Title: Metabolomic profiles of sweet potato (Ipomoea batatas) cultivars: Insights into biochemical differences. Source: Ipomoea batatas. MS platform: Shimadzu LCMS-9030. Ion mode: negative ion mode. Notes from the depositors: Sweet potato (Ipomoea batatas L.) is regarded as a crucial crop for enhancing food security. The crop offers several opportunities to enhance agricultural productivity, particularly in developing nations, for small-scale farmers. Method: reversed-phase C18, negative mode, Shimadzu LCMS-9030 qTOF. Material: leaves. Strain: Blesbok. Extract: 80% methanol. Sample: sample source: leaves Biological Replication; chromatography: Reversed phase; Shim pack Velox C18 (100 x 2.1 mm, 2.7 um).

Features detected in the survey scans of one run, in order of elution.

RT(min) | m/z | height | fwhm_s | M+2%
6.63 | 561.4283 | 1.8e3 | 3 | -
6.63 | 551.4017 | 1.4e3 | 3 | -
6.63 | 277.1536 | 1.7e3 | 5 | -
6.63 | 560.6682 | 1.6e3 | 6 | -
6.63 | 527.2538 | 1.5e3 | 7 | -
6.63 | 561.8461 | 1.3e3 | 7 | -
6.64 | 560.5023 | 2.4e3 | 2 | -
6.64 | 608.2273 | 9.5e2 | 8 | -
6.64 | 604.3436 | 9.6e2 | 13 | -
6.64 | 561.1071 | 2.0e3 | 6 | -
6.64 | 561.7232 | 1.1e3 | 2 | -
6.64 | 560.2612 | 1.0e3 | 2 | -
6.65 | 560.1664 | 2.7e3 | 5 | -
6.65 | 559.8655 | 2.3e3 | 2 | -
6.65 | 627.3010 | 1.7e3 | 7 | -
6.65 | 561.5510 | 1.5e3 | 5 | -
6.65 | 643.2669 | 9.6e2 | 6 | -
6.65 | 561.1967 | 1.2e3 | 3 | -
6.65 | 562.5414 | 1.4e3 | 3 | -
6.65 | 559.9701 | 1.3e3 | 10 | -
6.65 | 325.2175 | 8.6e2 | 6 | -
6.66 | 560.4215 | 2.2e3 | 5 | -
6.66 | 560.0039 | 1.7e3 | 3 | -
6.66 | 793.3059 | 9.4e2 | 3 | -
6.66 | 559.2400 | 8.1e2 | 2 | -
6.66 | 559.5297 | 2.5e3 | 5 | -
6.66 | 559.9517 | 2.3e3 | 2 | -
6.66 | 559.6449 | 2.0e3 | 2 | -
6.66 | 723.5105 | 1.0e3 | 4 | -
6.66 | 561.2228 | 8.1e2 | 2 | -
6.67 | 564.3231 | 1.2e3 | 4 | -
6.67 | 616.2377 | 8.5e2 | 5 | -
6.67 | 724.5673 | 1.0e3 | 2 | -
6.67 | 559.7603 | 9.2e2 | 2 | -
6.68 | 724.5275 | 1.6e3 | 2 | -
6.68 | 724.5055 | 1.1e3 | 6 | -
6.68 | 549.4369 | 9.8e2 | 2 | -
6.68 | 724.5442 | 1.5e3 | 3 | -
6.69 | 293.2125 | 1.2e3 | 4 | -
6.69 | 648.2631 | 1.4e3 | 26 | -
6.69 | 560.0217 | 1.4e3 | 3 | -
6.69 | 577.9900 | 1.9e3 | 2 | -
6.69 | 559.5671 | 1.3e3 | 1 | -
6.70 | 559.7093 | 1.3e3 | 5 | -
6.70 | 781.2272 | 8.1e2 | 2 | -
6.70 | 577.8343 | 1.8e3 | 1 | -
6.71 | 503.2428 | 2.4e3 | 8 | -
6.71 | 559.4564 | 3.0e3 | 2 | -
6.71 | 635.2293 | 2.3e3 | 21 | 53
6.71 | 662.2533 | 1.1e3 | 2 | -
6.71 | 714.2482 | 1.2e3 | 20 | -
6.71 | 732.2070 | 1.0e3 | 16 | -
6.71 | 574.8744 | 9.6e2 | 2 | -
6.71 | 733.2013 | 8.6e2 | 4 | -
6.72 | 559.4274 | 1.2e3 | 3 | -
6.72 | 531.3093 | 1.5e3 | 5 | -
6.72 | 597.2897 | 1.6e3 | 7 | -
6.72 | 579.7713 | 1.4e3 | 8 | -
6.72 | 593.3921 | 1.2e3 | 4 | -
6.73 | 576.8234 | 1.3e3 | 2 | -
6.73 | 576.2035 | 2.3e3 | 5 | -
6.73 | 580.6332 | 9.3e2 | 8 | -
6.74 | 579.9417 | 2.2e3 | 11 | -
6.74 | 579.6525 | 9.1e2 | 6 | -
6.74 | 579.8393 | 2.1e3 | 3 | -
6.74 | 581.5883 | 8.2e2 | 14 | -
6.74 | 581.4776 | 8.1e2 | 13 | -
6.75 | 576.3274 | 1.4e3 | 2 | -
6.75 | 574.2530 | 9.6e2 | 1 | -
6.75 | 578.7618 | 3.1e3 | 9 | -
6.75 | 477.2828 | 2.4e3 | 5 | -
6.75 | 580.4340 | 2.3e3 | 14 | -
6.75 | 771.3128 | 1.2e3 | 5 | -
6.75 | 578.6468 | 2.7e3 | 13 | -
6.75 | 559.4428 | 1.5e3 | 2 | -
6.76 | 693.1992 | 3.1e3 | 7 | -
6.76 | 580.4761 | 1.8e3 | 12 | -
6.76 | 580.8463 | 1.2e3 | 7 | -
6.76 | 574.3912 | 1.0e3 | 3 | -
6.76 | 786.3309 | 1.0e3 | 7 | -
6.76 | 574.6270 | 9.9e2 | 2 | -
6.76 | 581.5526 | 9.9e2 | 13 | -
6.76 | 593.1848 | 8.8e2 | 2 | -
6.76 | 579.5092 | 2.3e3 | 9 | -
6.76 | 580.8939 | 2.1e3 | 5 | -
6.76 | 580.9269 | 1.6e3 | 8 | -
6.76 | 574.6075 | 1.2e3 | 4 | -
6.76 | 574.8847 | 9.4e2 | 1 | -
6.76 | 580.6660 | 8.4e2 | 7 | -
6.76 | 573.3364 | 8.3e2 | 3 | -
6.77 | 579.4751 | 2.3e3 | 14 | -
6.77 | 200.8588 | 1.2e3 | 15 | -
6.77 | 581.0615 | 1.2e3 | 9 | -
6.77 | 581.0929 | 1.0e3 | 8 | 35
6.77 | 580.5834 | 9.1e2 | 14 | -
6.77 | 580.8115 | 8.9e2 | 8 | -
6.77 | 579.8361 | 2.3e3 | 2 | -
6.77 | 579.5428 | 2.1e3 | 15 | -
6.77 | 298.1564 | 1.3e3 | 8 | -
6.77 | 576.9051 | 1.2e3 | 4 | -
